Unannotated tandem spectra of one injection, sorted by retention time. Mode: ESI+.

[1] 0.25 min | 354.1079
347.0854  14%; 305.0745  29%; 265.0596  18%; 264.0607  19%; 263.0626  98%; 246.0547  24%; 245.0502  100%; 227.0383  19%
221.0486  21%; 205.0378  13%; 203.0375  22%; 197.0288  20%; 187.0392  31%; 185.0318  43%; 184.0479  15%; 183.0494  24%
175.0434  15%; 174.0490  24%; 173.0363  23%; 169.0366  27%; 161.0263  19%; 157.0340  14%; 155.0191  37%; 152.0292  19%
143.0220  19%; 142.0409  17%; 132.0354  13%; 97.0288  30%

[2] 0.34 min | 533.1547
381.0694  5%; 363.1012  5%; 363.0659  4%; 362.0958  100%; 354.0955  3%; 353.0906  43%; 344.0858  11%; 333.0466  2%
332.0851  3%; 323.0769  3%; 321.0506  12%; 302.0721  3%; 281.0706  22%; 279.0373  10%; 273.0669  2%; 272.0640  34%
263.0599  22%; 261.0272  10%; 254.0546  4%; 251.0583  3%; 242.0506  3%; 237.0287  2%; 201.0482  2%; 200.0444  19%
192.0425  3%; 191.0382  29%; 182.0337  20%; 97.0306  2%

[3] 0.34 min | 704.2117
366.1086  7%; 365.1054  100%; 363.1001  2%; 362.0966  28%; 353.0915  4%; 343.1235  2%; 325.1131  5%; 281.0694  2%
272.0651  3%; 263.0602  1%; 163.0597  14%; 145.0490  4%

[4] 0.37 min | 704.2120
366.1078  6%; 365.1048  100%; 363.0963  2%; 362.0964  28%; 353.0901  4%; 343.1251  1%; 325.1131  4%; 281.0699  2%
272.0632  2%; 163.0600  10%; 145.0499  4%

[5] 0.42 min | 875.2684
534.1547  2%; 533.6606  4%; 533.1559  12%; 364.0936  4%; 363.0992  8%; 362.0967  100%; 353.0912  4%; 281.0700  2%

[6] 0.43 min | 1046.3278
704.2433  1%; 535.6797  1%; 534.6564  4%; 534.1593  8%; 533.6563  18%; 533.1529  48%; 381.0723  1%; 366.1105  2%
365.1055  22%; 364.0971  4%; 363.0985  8%; 362.0959  100%; 360.1505  3%; 353.0998  3%; 344.1299  1%; 343.1262  5%
325.1089  5%; 163.0574  6%

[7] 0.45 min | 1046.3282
704.7201  1%; 704.1989  2%; 535.1625  3%; 534.6420  2%; 534.1590  11%; 533.6539  23%; 533.1537  52%; 387.0876  1%
366.1047  2%; 365.1047  17%; 364.0990  3%; 363.0995  9%; 362.0963  100%; 344.1219  1%; 343.1207  3%; 325.1140  8%
163.0615  7%

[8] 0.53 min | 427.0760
362.0952  6%; 353.0992  7%; 345.0796  9%; 321.0511  18%; 297.0386  7%; 279.0381  100%; 266.0576  8%; 261.0278  56%
255.0397  9%; 231.0136  7%; 219.0194  24%; 208.9968  7%; 207.0195  11%; 203.0210  23%; 201.0176  8%; 195.0219  7%
191.0378  9%; 189.0109  10%; 185.0107  7%; 180.0011  6%; 171.0050  6%; 164.9893  8%; 161.0149  10%; 158.9924  12%
153.9884  7%; 153.0089  8%; 128.9840  12%; 98.9652  6%

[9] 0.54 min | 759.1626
723.1890  8%; 619.1231  5%; 604.1639  8%; 603.1376  26%; 542.3785  4%; 485.1157  10%; 484.1136  16%; 483.0987  100%
479.0533  5%; 437.0540  8%; 436.0561  17%; 435.0602  51%; 419.0500  12%; 417.0483  28%; 397.3737  5%; 393.0865  6%
393.0615  6%; 391.0376  4%; 381.0728  7%; 351.0605  5%; 342.0356  4%; 322.0564  11%; 321.0500  61%; 280.0552  4%
279.0392  49%; 261.0285  26%; 189.0063  6%; 163.0602  7%

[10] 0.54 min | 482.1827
365.1000  9%; 353.0860  8%; 353.0333  5%; 323.0409  5%; 279.0376  19%; 275.0706  6%; 272.0051  5%; 261.0357  14%
246.9849  5%; 242.0068  7%; 235.9901  6%; 235.0432  6%; 219.0196  6%; 210.0518  6%; 201.0021  7%; 200.0422  7%
192.9863  6%; 192.9566  6%; 177.0150  5%; 141.0664  10%; 140.0688  100%; 105.0329  5%

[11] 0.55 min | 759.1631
605.1514  7%; 604.1487  16%; 603.1422  85%; 573.1037  7%; 543.1194  11%; 484.1083  25%; 483.1012  87%; 452.0378  8%
451.5338  8%; 437.0448  8%; 436.0568  13%; 435.0581  56%; 422.1537  6%; 417.0472  38%; 393.0714  21%; 381.0699  16%
365.1087  12%; 362.1079  8%; 357.0526  7%; 323.1660  9%; 322.0519  9%; 321.0488  100%; 296.0148  7%; 280.0365  8%
279.0392  63%; 261.0282  28%; 245.0598  8%; 203.0311  6%

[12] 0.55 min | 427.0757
423.0973  5%; 363.1023  6%; 362.0942  6%; 352.8978  5%; 297.0446  7%; 281.0377  9%; 280.0461  10%; 279.1487  5%
279.0374  100%; 262.0278  6%; 261.0291  55%; 237.0270  16%; 231.0234  12%; 219.0224  17%; 213.0212  7%; 213.0002  7%
212.0037  7%; 207.0115  7%; 203.0266  7%; 191.0422  14%; 189.0125  11%; 182.9888  6%; 182.0331  7%; 177.0086  19%
170.9967  27%; 161.0146  5%; 153.0064  5%; 140.9884  11%

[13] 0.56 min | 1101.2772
761.1589  22%; 760.1945  8%; 759.1564  60%; 723.1876  21%; 663.1705  5%; 642.1405  5%; 607.1612  9%; 605.1384  6%
604.1542  14%; 603.1434  100%; 596.9610  5%; 552.6204  5%; 542.5114  5%; 541.0906  6%; 533.6517  5%; 511.6142  6%
484.0880  5%; 483.1016  39%; 437.0595  6%; 436.9958  5%; 436.0556  6%; 435.0554  27%; 419.0457  7%; 417.0464  23%
393.0710  7%; 365.1050  21%; 321.0504  21%; 279.0408  9%

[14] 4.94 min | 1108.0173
1040.3474  9%; 881.5143  8%; 850.1979  6%; 781.4217  15%; 780.4144  30%; 762.4377  8%; 697.3797  7%; 678.3867  7%
556.3214  10%; 555.3076  18%; 458.2568  7%; 437.2603  13%; 436.2515  19%; 408.2668  10%; 346.1847  11%; 345.1770  100%
341.1730  6%; 323.1720  8%; 308.2061  8%; 248.1277  10%; 231.0936  8%; 226.1213  43%; 213.0833  11%; 198.1214  10%
183.1471  13%; 115.0895  9%; 104.0514  6%; 101.0743  7%

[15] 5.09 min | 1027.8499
946.5449  17%; 922.4815  14%; 889.5184  17%; 862.4645  16%; 729.3997  13%; 697.3762  18%; 624.3728  35%; 608.6826  12%
598.3037  27%; 572.3226  14%; 511.2874  19%; 436.2644  19%; 415.2564  12%; 354.1786  21%; 339.2029  14%; 327.1697  16%
323.1701  16%; 280.1661  12%; 230.1121  13%; 227.1234  19%; 226.1183  100%; 212.1470  14%; 208.1113  14%; 198.1270  12%
197.1299  13%; 183.1488  42%; 169.1326  17%; 115.0869  16%

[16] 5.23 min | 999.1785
946.5266  16%; 922.4755  18%; 862.4803  25%; 697.3754  27%; 624.3718  19%; 607.3587  16%; 507.2138  25%; 470.2405  17%
453.2455  20%; 408.2204  18%; 399.2245  35%; 388.1562  16%; 382.2149  23%; 354.1733  31%; 339.1949  20%; 324.2265  22%
323.1700  38%; 286.1433  40%; 268.1289  44%; 252.1133  17%; 233.1306  17%; 227.1191  26%; 226.1188  100%; 211.1425  61%
209.0886  22%; 205.1163  21%; 195.0753  19%; 183.1479  71%

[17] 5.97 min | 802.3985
802.3965  14%; 733.0355  6%; 636.9171  6%; 604.3125  7%; 587.3174  7%; 586.3160  16%; 573.0228  6%; 564.8254  5%
559.0790  7%; 557.3020  14%; 556.3018  57%; 538.3048  16%; 430.9771  6%; 367.1201  6%; 338.2746  17%; 337.2772  100%
294.0724  7%; 250.0491  19%; 237.0308  7%; 220.0411  7%; 206.0229  5%; 204.9066  6%; 184.0786  6%; 167.0234  6%
134.0162  6%; 122.0586  7%; 120.1046  7%; 103.0096  8%

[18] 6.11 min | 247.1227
247.1221  100%; 231.1388  28%; 229.1120  32%; 219.0131  11%; 212.1056  24%; 211.1003  44%; 211.0611  12%; 173.0173  12%
171.0076  12%; 124.9935  14%; 124.0907  18%; 115.9787  18%

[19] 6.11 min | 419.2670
419.2647  2%; 401.2588  3%; 373.8606  1%; 363.0397  2%; 331.1011  2%; 317.0582  1%; 296.9330  1%; 290.9243  2%
283.1431  14%; 267.1312  2%; 266.1343  13%; 265.1920  2%; 265.1324  100%; 265.0958  3%; 265.0384  2%; 248.1246  6%
248.0648  2%; 247.2085  2%; 247.1221  51%; 245.0748  2%; 232.0272  1%; 231.1103  1%; 230.1178  2%; 229.1117  20%
211.1011  8%; 210.0834  1%; 193.1998  1%

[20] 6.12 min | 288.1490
284.1422  6%; 283.1450  6%; 281.1002  19%; 270.1393  7%; 266.1368  11%; 265.1320  100%; 263.0871  5%; 255.0311  6%
249.1549  7%; 247.2902  5%; 247.1216  58%; 243.9454  6%; 234.0761  6%; 230.1192  6%; 229.1155  15%; 222.9515  6%
215.9449  9%; 215.0947  9%; 214.1632  7%; 213.1100  6%; 211.1018  41%; 209.0719  7%; 179.0240  6%; 150.9706  6%
149.0303  6%; 147.0923  7%; 134.9840  7%; 133.0321  9%

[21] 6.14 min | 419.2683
419.2708  5%; 417.2668  4%; 403.2700  3%; 393.9724  4%; 380.6957  4%; 352.0228  4%; 336.0786  3%; 311.1269  3%
293.1039  3%; 288.1430  4%; 285.1649  3%; 283.1453  12%; 281.8461  3%; 281.1177  3%; 266.1444  11%; 265.1327  100%
258.0404  4%; 248.1160  4%; 247.1206  66%; 229.1122  27%; 221.0171  3%; 211.1063  20%; 203.2074  3%; 175.1475  3%
167.0212  4%; 140.1117  3%; 134.0638  3%

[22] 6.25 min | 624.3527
622.0285  100%; 559.0120  2%; 558.0166  4%; 541.0344  1%; 541.0017  2%; 540.0068  14%; 478.9880  1%; 477.9879  6%
475.9964  4%; 457.9882  2%; 455.9901  3%; 415.9732  3%; 413.9799  4%; 393.9728  3%; 353.9573  1%; 351.9539  1%
337.2781  2%; 333.9449  1%; 331.9525  1%; 329.9583  1%; 309.9531  2%; 291.9382  2%; 289.9419  2%; 287.9458  1%
267.9426  1%; 136.9200  2%

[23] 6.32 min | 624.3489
622.0292  100%; 570.3210  5%; 558.0193  5%; 552.3098  1%; 541.0159  2%; 540.0063  15%; 478.9915  2%; 477.9905  5%
476.9904  1%; 475.9910  5%; 455.9820  4%; 415.9741  2%; 413.9839  2%; 393.9723  4%; 351.9598  3%; 338.2837  1%
337.2746  10%; 329.9562  1%; 308.0885  1%; 291.9384  1%; 287.9490  1%; 269.9387  3%; 234.0521  4%; 186.9632  1%
185.9504  1%; 172.0987  1%; 154.0837  3%; 136.0756  2%

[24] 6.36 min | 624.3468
622.0280  100%; 570.3201  1%; 558.0120  3%; 541.0134  3%; 540.0049  17%; 513.3411  1%; 494.0066  1%; 478.9880  1%
477.9878  8%; 475.9940  3%; 457.9796  1%; 455.9866  4%; 415.9694  3%; 413.9885  2%; 393.9702  4%; 373.9656  1%
351.9590  1%; 337.2742  3%; 333.9499  2%; 331.9535  2%; 293.1617  2%; 275.1492  3%; 267.9404  1%; 247.9323  1%
234.0501  1%; 154.0878  2%

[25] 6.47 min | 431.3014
350.1907  8%; 349.2297  7%; 349.1873  62%; 332.1821  20%; 331.1782  45%; 313.1689  8%; 294.6939  9%; 294.1911  28%
293.1622  37%; 276.1568  8%; 275.1532  88%; 257.2094  9%; 257.1430  21%; 253.1995  7%; 239.1336  19%; 223.0464  100%
216.0298  7%; 204.1089  10%; 203.1124  29%; 183.1720  7%; 168.0324  8%; 167.0229  34%; 165.1606  7%; 149.0118  30%
134.9919  9%; 131.0007  39%; 112.0293  16%; 96.0998  7%

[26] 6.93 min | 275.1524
275.1527  100%; 269.0432  2%; 258.1427  2%; 257.1431  23%; 255.1813  2%; 241.1654  2%; 240.1756  2%; 240.1368  7%
239.1321  33%; 233.0640  2%; 226.1638  2%; 217.0330  1%; 215.1824  2%; 205.0707  1%; 163.0242  2%; 133.0303  2%
131.0006  2%; 115.0071  1%; 111.0779  2%; 102.0017  2%

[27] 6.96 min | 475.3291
475.3271  1%; 473.3355  1%; 457.3132  2%; 439.3048  1%; 369.0890  1%; 353.2096  3%; 312.1753  1%; 311.1704  5%
308.3235  1%; 300.0766  1%; 299.1832  1%; 297.1328  1%; 294.1671  4%; 293.1623  42%; 289.1687  1%; 277.1562  2%
276.9638  1%; 276.1561  8%; 275.1525  100%; 275.1129  2%; 274.1672  1%; 259.1477  1%; 258.1479  2%; 257.1429  16%
240.1329  2%; 239.1320  8%; 239.0627  2%; 181.0940  1%

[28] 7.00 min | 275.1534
275.1536  100%; 258.1442  2%; 257.1406  26%; 256.2041  4%; 241.1560  3%; 240.1388  3%; 239.1297  23%; 223.1563  5%
217.1102  3%; 197.0123  3%; 194.0695  2%; 187.1485  3%; 173.0569  3%; 129.0712  3%; 117.0799  4%; 111.0099  3%
107.0683  3%; 105.0020  2%

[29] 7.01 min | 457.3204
396.2332  2%; 395.0925  2%; 353.1986  2%; 349.2449  3%; 349.0373  2%; 334.3314  2%; 311.1725  5%; 294.1641  8%
293.1645  42%; 286.8176  2%; 286.6906  2%; 278.2067  3%; 277.1859  7%; 276.1549  13%; 275.2530  2%; 275.1518  100%
275.0710  2%; 261.0598  3%; 258.1699  2%; 258.1435  3%; 257.1437  22%; 257.0441  3%; 245.1442  2%; 239.1323  13%
226.9466  3%; 223.0340  2%; 140.0810  3%; 116.9239  2%

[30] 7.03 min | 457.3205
409.2927  2%; 373.0311  3%; 331.1114  2%; 329.0904  2%; 317.1831  3%; 315.1753  2%; 311.1765  5%; 298.1733  3%
294.1661  4%; 293.1638  31%; 279.0616  2%; 278.2145  2%; 277.1823  4%; 277.1576  2%; 276.2009  3%; 276.1547  14%
275.1533  100%; 263.1072  2%; 258.1428  7%; 257.1431  14%; 240.1333  4%; 239.1305  16%; 210.8614  2%; 206.8571  2%
193.0676  3%; 192.9827  3%; 156.9912  2%; 105.9788  3%

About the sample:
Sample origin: Homo sapiens
Acquired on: maXis
Extract: methanol-water (4:1)
Material: breast milk
Method: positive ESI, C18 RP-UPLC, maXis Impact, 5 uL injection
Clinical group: healthy
